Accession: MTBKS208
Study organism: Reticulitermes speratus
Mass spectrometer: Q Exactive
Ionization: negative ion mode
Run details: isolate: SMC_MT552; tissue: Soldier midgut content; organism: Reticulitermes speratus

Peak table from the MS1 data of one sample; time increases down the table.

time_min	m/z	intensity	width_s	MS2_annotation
21.19	560.335	1.7e6	10
21.19	628.323	2.5e5	10
21.19	644.297	9.4e4	10
21.19	341.114	8.8e4	2312
21.19	712.284	4.0e4	14
21.36	634.408	6.2e4	28
21.42	384.161	5.2e4	12
21.45	500.784	4.5e4	8
21.45	348.859	4.4e4	8
21.70	490.330	5.9e4	11
21.99	548.335	1.7e5	10
22.34	929.358	3.8e5	10
22.34	946.349	1.2e5	12
22.34	919.329	1.1e5	10
22.34	1043.336	5.7e4	14
22.34	372.902	5.4e4	870
22.95	249.067	4.8e4	1333
24.58	553.458	1.3e5	12
24.78	307.856	6.3e4	17
24.92	711.425	6.5e4	10
25.69	495.221	4.9e4	10
25.69	412.192	4.2e4	12
25.81	567.474	4.3e4	11
26.27	508.436	1.6e5	12
26.33	725.440	5.4e4	9
26.97	529.268	2.1e5	24
27.12	248.960	6.0e4	795
27.17	369.301	7.4e4	11
27.19	242.943	1.9e5	1565
27.28	455.862	5.3e4	813
27.48	394.892	1.0e5	798
27.48	257.919	5.2e4	857
27.48	462.879	5.0e4	448
27.70	288.936	6.2e4	1221
27.94	564.344	6.6e4	11
28.27	378.918	6.6e4	682
28.70	310.931	8.9e4	1033
28.93	451.291	1.2e6	16
28.93	567.260	1.1e5	18
28.93	441.262	7.0e4	16
28.93	478.853	4.8e4	441
28.95	596.213	4.8e4	14
29.30	440.888	4.6e4	968
29.33	881.518	1.1e5	11
29.42	719.534	6.1e4	16
29.45	286.970	4.1e4	752
29.53	857.518	2.1e5	9
29.69	781.487	1.2e5	11
29.73	463.328	4.8e4	13
29.92	332.922	4.6e4	547
29.95	615.487	1.2e5	17
30.34	780.539	7.9e4	10
30.37	693.471	1.8e5	10
30.39	307.856	6.0e4	6
30.39	342.878	4.6e4	313
30.39	472.835	4.3e4	69
30.48	660.461	6.2e4	13
30.68	249.977	9.4e6	7
30.68	235.925	8.1e6	7
30.68	352.853	2.6e6	7
30.68	231.931	1.0e6	7
30.68	348.859	8.2e5	7
30.68	366.905	7.0e5	7
30.68	469.780	5.8e5	7
30.68	247.983	5.6e5	7
30.68	660.708	5.5e5	12
30.68	233.931	4.7e5	7
30.68	370.002	4.1e5	7
30.68	557.833	3.8e5	10
30.68	239.949	3.7e5	7
30.68	350.858	3.7e5	7
30.68	420.841	3.1e5	7
30.68	500.784	2.9e5	7
30.68	225.897	2.7e5	7
30.68	221.946	2.5e5	7
30.68	436.814	2.2e5	7
30.68	239.903	2.1e5	86
30.68	518.236	2.0e5	7
30.68	416.846	1.9e5	7
30.68	323.997	1.9e5	7
30.68	264.030	1.8e5	7
30.68	285.909	1.7e5	12
30.68	252.916	1.5e5	14
30.68	356.830	1.4e5	7
30.68	299.918	1.4e5	7
30.68	241.946	1.4e5	7
30.68	232.931	1.2e5	7
30.68	432.820	1.1e5	12
30.68	309.857	1.1e5	10
30.68	361.889	1.1e5	7
30.68	482.811	1.0e5	7
30.68	227.894	1.0e5	9
30.68	774.529	8.8e4	16
30.68	359.974	7.8e4	7
30.68	315.893	7.7e4	7
30.68	379.863	6.9e4	9
30.68	504.802	6.9e4	7
30.68	383.880	6.5e4	10
30.68	384.054	6.5e4	7
30.68	508.207	6.3e4	7
30.68	509.798	6.2e4	12
30.68	424.818	5.6e4	7
30.68	488.828	4.9e4	11
30.68	451.867	4.5e4	7
30.68	317.965	4.5e4	10
30.68	342.007	4.5e4	7
30.68	440.791	4.1e4	9
30.68	307.856	4.1e4	9
30.68	439.887	4.1e4	11
30.68	327.956	4.0e4	9
30.68	379.936	4.0e4	42
30.72	857.518	7.1e4	11
30.77	465.307	4.7e4	34
30.77	657.498	4.5e4	16
30.87	833.518	2.5e5	12
30.96	795.502	6.4e4	12
30.98	410.866	6.9e4	636
31.04	675.508	6.2e4	14
31.07	883.533	8.5e5	11
31.07	951.521	8.8e4	11
31.07	967.494	4.5e4	13
31.20	745.550	1.3e5	17	SM 34:2;O2, C39H77N2O6P [M+HCOO]-
31.20	943.493	7.4e4	14
31.20	686.476	7.3e4	14
31.20	707.487	5.2e4	12
31.20	660.516	4.4e4	14
31.23	859.533	1.4e6	12	PI 36:3, C45H81O13P [M-H]-
31.23	927.521	1.1e5	12
31.30	800.544	1.2e5	14	PC 34:3, C42H78NO8P [M+HCOO]-
31.33	878.576	4.4e4	18
31.36	674.476	4.3e4	14
31.39	352.853	1.3e6	8
31.39	366.905	3.5e5	8
31.39	469.780	3.4e5	8
31.39	660.709	3.1e5	8
31.39	518.236	2.4e5	8
31.39	420.841	2.3e5	8
31.39	323.997	2.2e5	8
31.39	557.833	2.1e5	16
31.39	436.815	2.0e5	8
31.39	348.859	1.7e5	8
31.39	350.858	1.7e5	8
31.39	416.846	1.3e5	10
31.39	356.831	1.1e5	8
31.39	482.811	9.9e4	12
31.39	384.054	6.7e4	8
31.39	504.802	5.8e4	8
31.39	313.968	5.2e4	8
31.39	361.889	5.0e4	8
31.39	434.892	4.5e4	7
31.39	342.007	3.9e4	8
31.43	675.507	7.1e4	14
31.49	745.503	1.1e5	12	PG 34:2, C40H75O10P [M-H]-
31.53	850.559	9.9e4	12
31.56	707.487	1.1e5	10
31.56	808.513	4.4e4	30
31.56	748.569	4.0e4	10
31.59	659.513	1.3e5	26
31.59	847.533	5.4e4	18
31.69	784.513	4.8e4	28
31.73	641.502	2.1e5	16
31.77	826.560	4.6e5	16
31.77	894.547	5.9e4	16
31.83	790.523	1.2e5	20
31.86	383.353	8.3e4	16
31.86	712.492	6.6e4	24
31.93	871.533	9.6e4	10
31.93	383.880	4.7e4	26
31.96	878.575	5.6e4	16
32.03	471.836	4.8e4	634
32.07	847.533	1.5e5	12
32.07	750.529	4.6e4	12
32.10	762.508	1.0e5	12
32.10	835.533	4.3e4	12
32.17	747.565	4.4e5	14
32.17	885.549	2.0e5	10	PI 38:4, C47H83O13P [M-H]-
32.17	700.492	4.9e4	18
32.20	815.554	6.8e4	17
32.27	689.523	4.5e4	16
32.27	814.560	4.1e4	16
32.30	738.508	7.2e5	10	PE 36:4, C41H74NO8P [M-H]-
32.30	806.495	9.7e4	10
32.30	822.469	5.7e4	10
32.40	776.544	3.1e5	18
32.44	554.478	4.8e4	12
32.48	790.524	8.6e4	16
32.48	632.393	6.2e4	18
32.48	648.388	5.0e4	18
32.51	835.533	1.4e5	12
32.51	673.528	9.3e4	22
32.51	700.492	5.4e4	12
32.51	726.507	4.3e4	10
32.53	659.513	6.9e4	24
32.60	688.492	1.6e5	14
32.67	604.471	2.4e5	11
32.70	643.518	7.9e5	17
32.70	711.506	1.0e5	15
32.70	727.479	7.0e4	13
32.70	721.502	7.0e4	11
32.70	885.549	5.1e4	9
32.81	861.549	1.4e6	11
32.81	929.536	1.2e5	11
32.81	945.511	8.5e4	9
32.81	493.338	4.5e4	21
32.85	726.508	5.2e4	15
32.89	518.236	5.6e5	17
32.89	508.207	2.6e5	22
32.89	461.288	9.8e4	19
32.89	532.288	7.5e4	17
32.89	456.237	5.7e4	19
32.89	417.321	4.4e4	17
32.89	500.175	4.0e4	24
32.92	489.283	1.0e6	19
32.92	539.265	1.2e5	15
32.92	568.218	9.5e4	22
32.92	387.875	7.7e4	962
32.92	558.190	7.0e4	17
32.92	335.891	5.0e4	208
32.92	744.563	4.4e4	20
32.95	688.492	6.9e5	13
32.95	826.560	1.4e5	13
32.95	761.581	1.2e5	15
32.95	756.479	9.2e4	11
32.95	772.453	6.5e4	11
32.95	749.581	5.4e4	13
32.95	800.546	5.4e4	15
32.99	498.179	6.5e4	22
32.99	792.530	5.1e4	15
33.03	885.548	8.6e5	12
33.03	953.537	8.3e4	12
33.03	747.517	7.6e4	12
33.03	969.509	6.6e4	15
33.10	802.560	1.1e6	19
33.10	870.546	1.3e5	19
33.10	746.578	5.5e4	11
33.10	849.549	4.3e4	19
33.21	861.549	1.4e6	11
33.21	852.575	3.5e5	13	PC 38:5, C46H82NO8P [M+HCOO]-
33.21	790.559	1.5e5	21
33.21	929.536	1.3e5	11
33.21	945.510	9.7e4	8
33.21	936.537	5.1e4	13
33.21	920.561	4.0e4	15
33.39	980.523	1.1e5	15
33.39	598.504	6.6e4	11
33.39	964.550	6.4e4	15
33.39	770.533	5.6e4	13
33.39	1042.494	4.2e4	11
33.39	942.554	4.1e4	11
33.42	828.575	4.2e6	15
33.42	896.562	3.8e5	15
33.42	912.536	3.4e5	15
33.42	818.546	1.7e5	13
33.42	958.532	8.4e4	15
33.42	880.542	5.1e4	15
33.42	902.508	4.3e4	13
33.42	872.599	4.3e4	11
33.47	845.565	6.6e4	15
33.50	738.508	1.7e5	13
33.50	657.533	1.5e5	24
33.50	703.539	8.2e4	17
33.50	811.532	4.8e4	24
33.61	645.533	4.1e4	28
33.64	714.507	1.4e6	13	PE 34:2, C39H74NO8P [M-H]-
33.64	786.528	2.5e5	59	PS 36:2, C42H78NO10P [M-H]-
33.64	782.494	1.5e5	11
33.64	590.491	1.3e5	20
33.64	798.469	1.2e5	11
33.64	810.528	9.3e4	30
33.64	728.523	6.3e4	9
33.64	849.548	4.7e4	11
33.72	773.581	2.2e5	28
33.72	702.507	1.6e5	17
33.72	687.544	1.3e5	52
33.72	598.504	9.2e4	11
33.75	832.510	6.9e4	13
33.75	848.485	6.1e4	15
33.79	764.523	6.2e5	13
33.79	618.486	6.4e4	18
33.90	816.575	2.4e5	30
33.90	754.538	5.9e4	11
33.94	892.471	1.7e5	16
33.94	876.497	1.1e5	16
33.94	840.449	8.6e4	11
33.94	703.539	6.0e4	14
33.94	902.498	4.1e4	16
33.97	740.522	9.9e6	13
33.97	808.510	8.9e5	13
33.97	824.484	6.5e5	13
33.97	870.480	2.1e5	16
33.97	838.495	1.1e5	13
33.97	798.481	9.2e4	11
33.97	888.455	8.3e4	11
33.97	803.518	7.8e4	11
33.97	886.455	7.2e4	13
33.97	814.455	6.8e4	16
33.97	931.450	6.5e4	16
33.97	954.442	6.4e4	13
33.97	885.453	5.9e4	13
33.97	908.445	5.8e4	13
33.97	938.466	5.7e4	13
33.97	854.504	4.6e4	13
33.97	960.459	4.0e4	11
34.05	580.493	1.0e5	13
34.08	887.563	1.1e5	16
34.08	688.547	6.4e4	47
34.12	702.507	1.2e5	17
34.12	788.589	5.4e4	13
34.23	669.533	1.8e5	30
34.23	770.578	4.6e4	8
34.26	280.908	4.4e4	59
34.33	854.590	5.7e4	14
34.33	478.853	4.0e4	42
34.36	847.570	3.1e5	12
34.40	778.560	1.0e5	16
34.40	764.523	5.5e4	12
34.47	728.523	3.5e5	16	C40H76NO8P [M-H]-
34.47	264.934	6.9e4	656
34.50	612.520	5.5e4	14
34.50	348.895	4.1e4	44
34.60	775.596	3.0e5	17
34.60	843.584	4.2e4	15
34.60	752.522	4.1e4	11
34.60	690.508	4.0e4	11
34.63	863.565	3.1e5	13	PI 36:1, C45H85O13P [M-H]-
34.63	411.384	6.0e4	17
34.67	341.049	3.7e5	3267
34.67	872.562	3.7e5	15
34.67	888.536	3.3e5	15
34.67	940.549	5.9e4	15
34.67	856.541	4.3e4	17
34.71	804.575	3.8e6	15
34.71	794.546	1.6e5	15
34.71	581.372	8.6e4	12
34.71	956.523	8.5e4	15
34.71	934.533	7.3e4	12
34.71	862.533	5.1e4	13
34.71	814.595	5.0e4	15
34.71	787.596	4.1e4	23
34.74	848.601	4.3e4	15
34.81	729.526	1.2e5	10
34.85	748.528	2.0e5	13
34.85	766.538	6.6e4	17
34.85	523.330	4.2e4	17
34.85	698.512	4.0e4	10
34.89	717.526	1.3e5	11
34.91	391.031	5.0e4	316
34.99	830.590	8.1e6	11
34.99	898.577	6.6e5	14
34.99	914.551	5.2e5	14
34.99	582.509	3.2e5	13
34.99	820.562	2.2e5	15
34.99	960.548	1.5e5	16
34.99	982.538	1.5e5	15
34.99	847.580	1.1e5	14
34.99	874.615	9.3e4	11
34.99	966.565	8.1e4	18
34.99	882.556	7.9e4	18
34.99	1028.531	7.6e4	9
34.99	770.565	6.5e4	9
34.99	998.514	6.1e4	15
34.99	1021.518	5.2e4	21
34.99	904.522	5.0e4	18
34.99	975.523	4.3e4	16
34.99	572.480	4.2e4	15
34.99	754.538	4.2e4	14
35.02	632.501	7.3e4	14
35.02	792.575	5.4e4	21
35.10	724.528	2.2e5	10
35.10	750.544	1.6e5	12
35.14	671.549	3.3e5	26
35.14	788.543	2.9e5	44
35.18	854.590	1.9e5	13
35.18	584.524	6.8e4	12
35.18	730.538	4.6e4	13
35.22	716.522	4.2e6	11
35.22	784.510	4.5e5	11
35.22	846.480	1.0e5	11
35.22	868.471	9.2e4	11
35.22	774.481	5.0e4	11
35.22	779.518	4.9e4	11
35.22	884.445	4.8e4	15
35.22	862.452	4.3e4	8
35.26	800.484	2.9e5	13
35.26	789.547	1.5e5	44
35.26	852.497	6.8e4	11
35.26	861.452	4.0e4	11
35.29	789.611	1.1e5	17
35.32	818.590	3.4e5	20
35.32	726.543	3.3e5	13
35.39	856.605	7.1e4	15
35.47	894.487	2.3e5	18
35.47	878.513	1.7e5	18
35.47	842.463	1.4e5	15
35.47	887.469	1.1e5	15
35.47	756.552	1.1e5	11
35.47	888.470	1.0e5	15
35.47	940.481	8.1e4	18
35.47	396.991	5.1e4	98
35.47	978.447	4.8e4	15
